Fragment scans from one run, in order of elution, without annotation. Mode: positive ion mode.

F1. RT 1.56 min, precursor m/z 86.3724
 mass/charge    Intensity
-------------------------
     50.9316           38
     58.0754           38
     61.8892           39
     69.0333          100

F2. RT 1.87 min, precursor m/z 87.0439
 mass/charge    Intensity
-------------------------
     56.9650            1
     68.9969            2
     69.0335            8
     70.0651            5
     87.0440          100

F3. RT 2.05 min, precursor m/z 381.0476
 mass/charge    Intensity
-------------------------
     81.0332            4
    130.9788           14
    184.0560            3
    187.0046           32
    189.0202          100
    205.0161            6
    207.0308           58

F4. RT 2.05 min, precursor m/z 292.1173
 mass/charge    Intensity
-------------------------
     81.0331            3
    157.0834          100
    158.0863            5
    189.0212            4
    204.1018           81
    292.1177           50

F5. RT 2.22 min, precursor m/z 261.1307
 mass/charge    Intensity
-------------------------
     51.9753            3
     88.9838            3
    108.9239            4
    241.7905            8
    253.1137            7
    253.1363            9
    257.0668           14
    257.0935           18
    261.1305          100

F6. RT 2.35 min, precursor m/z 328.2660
 mass/charge    Intensity
-------------------------
     75.0260          100
     89.0421            4
     93.0365           10
     98.9840           77
    117.0728           12
    144.1019            5
    167.0702            3
    197.9858            4
    225.0063            6
    286.2191           13
    286.9821            3
    304.2309            4

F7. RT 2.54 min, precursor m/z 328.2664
 mass/charge    Intensity
-------------------------
     70.0653            3
     75.0261          100
     89.0417            4
     93.0365            6
     98.9842           76
    117.0729           14
    144.1021            4
    202.9853           15
    286.2196           13
    304.2290            4

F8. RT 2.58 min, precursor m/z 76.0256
 mass/charge    Intensity
-------------------------
     53.8983            8
     56.9650          100
     62.1342            9
     70.0756           10

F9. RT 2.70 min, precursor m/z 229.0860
 mass/charge    Intensity
-------------------------
     55.9346            5
     67.0541            6
     69.0696            5
     70.0651            5
     81.0693            5
     91.0541            8
     95.0489           10
    101.9644            7
    107.0489           55
    109.0284            6
    111.0441           10
    113.9638           26
    115.9644            8
    118.9428            5
    119.0488           37
    123.0438           20
    128.9504           11
    135.0439          100
    139.0200            5
    141.0547            8
    141.0914            7
    141.9584            7
    145.9296           11
    145.9546            6
    149.0597            9
    151.0393           10
    163.9402           21
    165.9717            9
    167.0701           20
    183.0660            8
    183.0805            8
    193.0498            7
    229.0828           51

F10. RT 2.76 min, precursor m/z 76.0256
 mass/charge    Intensity
-------------------------
     52.9525           15
     54.7754           15
     56.8897           13
     56.9649          100
     57.7598           16
     58.0288           14

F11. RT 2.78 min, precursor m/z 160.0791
 mass/charge    Intensity
-------------------------
     56.9425            8
     72.9370           13
     75.0260           17
     92.0525           12
     97.9687           24
    113.9636          100
    118.0318           27
    127.9792            8
    133.0647            8
    136.0422            5
    141.9584           12
    160.0756            6

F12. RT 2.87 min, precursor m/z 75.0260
 mass/charge    Intensity
-------------------------
     63.0845            6
     64.0674            7
     65.0735            6
     65.0765            6
     66.6307           10
     67.1611           16
     67.6980           11
     68.7910           11
     69.3510           13
     69.9106           12
     69.9145           23
     70.4846           28
     71.0616           31
     71.6425           12
     71.6460           40
     72.2350           18
     72.8357           52
     72.8406           32
     73.4429          100
     73.4474           88

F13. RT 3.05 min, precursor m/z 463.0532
 mass/charge    Intensity
-------------------------
     73.0468           43
    103.9637            6
    123.0439           14
    147.0978            6
    149.0450           40
    150.0459            7
    168.9941           14
    212.9843          100
    213.9884            7
    215.0005           10
    230.9950           55
    253.0864            8
    258.9903           38
    281.0812            9
    309.0761            7
    337.0350            7
    341.0172           14
    342.0165            9
    359.0294           11
    360.0261            9
    443.3872            6

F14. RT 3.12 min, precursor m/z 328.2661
 mass/charge    Intensity
-------------------------
     75.0261          100
     93.0365            9
     98.9840           77
    117.0727           12
    128.0710            3
    286.2191           17
    304.2294            5

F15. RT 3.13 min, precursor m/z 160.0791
 mass/charge    Intensity
-------------------------
     56.9425            7
     72.9371           12
     74.0421            3
     75.0260           18
     92.0525           15
     97.9687           23
    111.0438            3
    113.9636          100
    114.9661            4
    118.0318           29
    127.9792            7
    133.0647           10
    136.0427            4
    141.9586           11
    160.0759            7

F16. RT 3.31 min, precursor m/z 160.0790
 mass/charge    Intensity
-------------------------
     56.9424            7
     72.9370           12
     74.0420            4
     75.0260           23
     92.0525           19
     97.9687           24
    113.9636          100
    114.0912            5
    118.0317           36
    127.9791            6
    133.0648            9
    136.0424            7
    141.9584           12
    160.0759            8

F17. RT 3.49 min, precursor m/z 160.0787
 mass/charge    Intensity
-------------------------
     56.9424            7
     72.9370           13
     74.0419            4
     75.0260           21
     92.0524           16
     97.9686           22
    111.0439            3
    113.9635          100
    114.0912            5
    118.0317           33
    127.9791            8
    133.0645            9
    136.0421            5
    141.9584           12
    160.0759            7

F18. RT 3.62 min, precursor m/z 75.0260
 mass/charge    Intensity
-------------------------
     69.3501           15
     69.9072            4
     69.9128           11
     69.9163            6
     70.4858           16
     71.0586            9
     71.0620           22
     71.6430           17
     71.6496           10
     71.9392            4
     72.2349           21
     72.2403           32
     72.8340           15
     72.8377           77
     73.4441          100
     73.4483           32

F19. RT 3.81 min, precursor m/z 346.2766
 mass/charge    Intensity
-------------------------
     70.0649            4
     75.0260          100
     89.0415            4
     93.0365            8
    117.0729           16
    230.2110            6
    242.2297            5
    286.2192           56
    287.2225            6
    304.2294           24

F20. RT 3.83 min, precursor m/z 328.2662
 mass/charge    Intensity
-------------------------
     75.0260          100
     89.0412            3
     93.0365            5
     98.9840           71
    117.0727           15
    239.0700            4
    246.8621            4
    286.2195           13
    304.2307            4

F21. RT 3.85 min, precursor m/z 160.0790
 mass/charge    Intensity
-------------------------
     56.9424            8
     72.9371           15
     74.0420            4
     75.0260           21
     92.0525           18
     97.9687           24
    113.9636          100
    114.0912            3
    118.0318           33
    127.9792            7
    133.0645           10
    136.0424            6
    141.9585           11
    160.0761            6

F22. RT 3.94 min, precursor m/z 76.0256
 mass/charge    Intensity
-------------------------
     52.2929           11
     55.0669           13
     56.0478           11
     56.9649          100
     57.3567           12
     58.0288           14
     64.5325           14

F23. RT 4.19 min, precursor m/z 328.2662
 mass/charge    Intensity
-------------------------
     75.0260          100
     89.0414            4
     93.0365           12
     98.9840           82
    117.0727           12
    167.0700           15
    246.8634            3
    286.2203           14
    304.2297            4

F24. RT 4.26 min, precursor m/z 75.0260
 mass/charge    Intensity
-------------------------
     69.0669            5
     69.3478           10
     69.9096           14
     69.9132            9
     70.4821           18
     71.0552            5
     71.0618           20
     71.6439           18
     71.6485           10
     71.9399            5
     72.2381           52
     72.8356           61
     72.8399           45
     73.4409           21
     73.4448          100
     73.4488           13

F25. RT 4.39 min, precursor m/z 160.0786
 mass/charge    Intensity
-------------------------
     56.9424            7
     72.9370           14
     74.0420            3
     75.0260           19
     92.0525           14
     97.9686           23
    113.9636          100
    118.0317           28
    127.9792            7
    133.0647            8
    136.0424            5
    141.9584           11
    160.0763            4

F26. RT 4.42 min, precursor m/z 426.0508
 mass/charge    Intensity
-------------------------
    223.9761           45
    237.9551           10
    241.9870            4
    246.9921          100
    247.9961            6
    299.0025            5
    316.0005            6
    325.9881            5
    326.9941            3
    343.9973           10

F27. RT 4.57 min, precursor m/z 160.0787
 mass/charge    Intensity
-------------------------
     56.9424            7
     72.9371           13
     74.0420            7
     75.0260           30
     92.0525           27
     97.9687           24
    101.0596            4
    111.0441            3
    113.9636          100
    114.0914            4
    117.0709            4
    118.0317           48
    127.9790            7
    133.0647           12
    136.0423           10
    141.9584           13
    160.0762            6

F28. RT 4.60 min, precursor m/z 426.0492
 mass/charge    Intensity
-------------------------
    223.9762           45
    237.9555           11
    241.9858            6
    246.9921          100
    247.9942            4
    316.0027            5
    325.9868            5
    326.9952            6
    343.9961           13

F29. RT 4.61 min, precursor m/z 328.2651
 mass/charge    Intensity
-------------------------
     75.0260          100
     98.9840           82
    117.0728           12
    123.0434            3
    176.9858            3
    197.0278            3
    272.3323            3
    286.2197            6
    304.2307            5

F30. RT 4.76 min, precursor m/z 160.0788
 mass/charge    Intensity
-------------------------
     56.9424            9
     72.9370           15
     74.0419            4
     75.0260           25
     92.0525           19
     97.9686           26
    113.9636          100
    114.0912            4
    118.0317           35
    127.9792            7
    133.0647           11
    136.0422            6
    141.9585           13
    160.0759            5

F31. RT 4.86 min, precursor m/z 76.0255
 mass/charge    Intensity
-------------------------
     56.9650          100
     70.4719            7
     72.8540            9

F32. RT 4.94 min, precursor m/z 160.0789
 mass/charge    Intensity
-------------------------
     56.9423            7
     72.9370           12
     75.0259           17
     92.0525           14
     92.9170            6
     97.0337           10
     97.9685           24
     98.9171           10
    104.0320            3
    106.1230            6
    113.9635          100
    115.1542           38
    118.0317           28
    118.8366            3
    118.8452            6
    120.1111            6
    127.9793            6
    133.0648            6
    136.0424            5
    141.9583           11

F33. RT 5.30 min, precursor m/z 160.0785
 mass/charge    Intensity
-------------------------
     56.9424            7
     72.9370           15
     74.0419            4
     75.0259           23
     92.0524           18
     97.9686           22
    113.9634          100
    114.0908            3
    118.0316           33
    127.9791            8
    133.0645            9
    136.0420            6
    141.9584           12
    160.0763            4

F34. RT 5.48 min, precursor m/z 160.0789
 mass/charge    Intensity
-------------------------
     56.9424            7
     72.9371           13
     74.0420            4
     75.0260           18
     92.0525           14
     97.9686           25
    113.9635          100
    118.0317           29
    127.9792            8
    133.0647            8
    136.0424            4
    141.9585           13

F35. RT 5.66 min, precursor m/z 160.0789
 mass/charge    Intensity
-------------------------
     56.9425            7
     72.9371           13
     74.0421            4
     75.0261           20
     92.0526           18
     97.9688           27
    113.9637          100
    114.9646            3
    118.0319           32
    127.9794            7
    133.0648            6
    136.0424            6
    141.9586           12

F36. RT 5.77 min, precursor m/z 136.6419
 mass/charge    Intensity
-------------------------
     56.9423          100
     72.9369           87
     73.0647           49
     74.0679           99
     74.9526           86
     75.0260           28
     90.0628           30
     90.9474           47
     91.0541           27
     94.0408           25
    118.0320           68
    118.9422           62
    122.0358           35
    133.9940           52

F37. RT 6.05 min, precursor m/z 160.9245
 mass/charge    Intensity
-------------------------
     56.9424            8
     72.9370           16
     74.0420            5
     75.0260           24
     84.9596           16
     92.0525           20
     97.9687           23
     99.9691            5
    101.0597            5
    113.9636          100
    114.9655            5
    118.0317           34
    127.9793            7
    133.0646           15
    136.0424            6
    141.9586           10

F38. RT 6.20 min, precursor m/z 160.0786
 mass/charge    Intensity
-------------------------
     56.9425            7
     72.9371           14
     74.0420            5
     75.0261           28
     92.0526           20
     97.9687           24
    113.9636          100
    114.0914            4
    118.0318           38
    127.9793            8
    133.0646            9
    136.0425            7
    141.9586           13
    160.0764            5

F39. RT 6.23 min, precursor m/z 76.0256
 mass/charge    Intensity
-------------------------
     50.6985           13
     56.9648          100
     69.7480           15
     70.1582           15

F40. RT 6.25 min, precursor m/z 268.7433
 mass/charge    Intensity
-------------------------
     57.9426            4
     89.0596            9
    161.0595            8
    163.0754            8
    177.0907           63
    178.0943            7
    183.0652            7
    195.1013          100
    196.1049           19
    221.0822            7
    251.0916            9
    258.9366            6

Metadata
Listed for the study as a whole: Aspergillaceae sp., Meruliaceae sp.
MS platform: Q Exactive Plus
Material: unwetted wood shavings
Extract: 50/50 methanol/water
Data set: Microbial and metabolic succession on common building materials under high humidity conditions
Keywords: metabolomics, built environment, wood
